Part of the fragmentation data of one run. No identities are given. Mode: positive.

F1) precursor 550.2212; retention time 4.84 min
strong (>30%): 434.236 432.238 396.260
medium (5-30%): 516.240 515.247 514.243 478.265 435.238 433.241 398.257 397.263
weak (<5%): 518.240 517.243 480.263 479.269 470.214 468.216 436.235 399.260

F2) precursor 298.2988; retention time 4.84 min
strong (>30%): 298.299 228.216
medium (5-30%): 229.219
weak (<5%): 256.250 242.232 214.202 172.150 158.130 144.115 116.080 102.062 97.071 95.056 88.044 86.029 71.050

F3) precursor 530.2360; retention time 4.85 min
strong (>30%): 460.233 434.235 432.238
medium (5-30%): 498.208 496.210 472.208 470.212 468.215 464.226 463.235 462.230 461.236 436.231 435.237 433.241 424.255 398.256 397.263 396.260 162.090 144.078 102.063

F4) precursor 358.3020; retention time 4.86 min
strong (>30%): 105.041
medium (5-30%): 358.302 122.070 106.045
weak (<5%): 218.137 204.120 190.102 149.108 148.054 123.073 121.075 103.025 97.071 97.035 95.056 83.054 79.022 69.036

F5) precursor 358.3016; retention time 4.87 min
strong (>30%): 105.041
medium (5-30%): 358.301 122.070 106.045
weak (<5%): 204.119 190.103 148.052 135.092 121.074 109.073 107.054 103.025 97.072 95.055 93.039 83.054 81.038 79.022

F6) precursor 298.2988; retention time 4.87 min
strong (>30%): 298.298 228.216
medium (5-30%): 229.220
weak (<5%): 296.289 257.231 242.233 230.225 186.165 172.148 144.114 135.094 116.079 109.072 102.063 95.056 93.041 88.043 83.054 71.052

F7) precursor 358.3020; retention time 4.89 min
strong (>30%): 105.041
medium (5-30%): 358.301 122.070 106.045
weak (<5%): 204.120 190.103 148.052 103.025 97.072 95.055 83.054 81.038 79.022

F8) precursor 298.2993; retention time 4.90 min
strong (>30%): 298.299 228.216
medium (5-30%): 229.218
weak (<5%): 296.285 256.257 243.239 242.233 186.164 172.147 158.132 149.108 144.114 130.096 117.083 116.079 109.073 107.057 102.062 97.072 88.045 74.028

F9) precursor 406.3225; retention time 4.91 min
strong (>30%): 406.323
medium (5-30%): 360.315 183.097 171.097
weak (<5%): 177.141

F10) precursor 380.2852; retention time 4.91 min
strong (>30%): 366.329 352.313
medium (5-30%): 380.286 120.075 95.055
weak (<5%): 195.097 184.111 166.099 143.061 142.062 141.047 119.057 102.063 88.044 70.031

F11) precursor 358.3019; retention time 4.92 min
strong (>30%): 105.041
medium (5-30%): 358.302 122.070 106.045
weak (<5%): 218.136 204.121 190.104 148.052 135.092 123.074 121.075 107.055 103.025 97.072 95.056 93.041 79.022

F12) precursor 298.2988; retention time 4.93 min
strong (>30%): 298.298 228.215
medium (5-30%): 242.232 102.062
weak (<5%): 283.012 265.005 225.024 135.094 97.072

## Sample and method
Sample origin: Moorena bouillonii
Instrument: impact HD
This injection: setting: Paracel Islands; shrimp association: shrimp; extract: dichloromethane-methanol (2:1); latitude and longitude as deposited: 16.85 N, 112.35 E; material: cyanobacterial biomass
Study: Moorena bouillonii extracts
MassIVE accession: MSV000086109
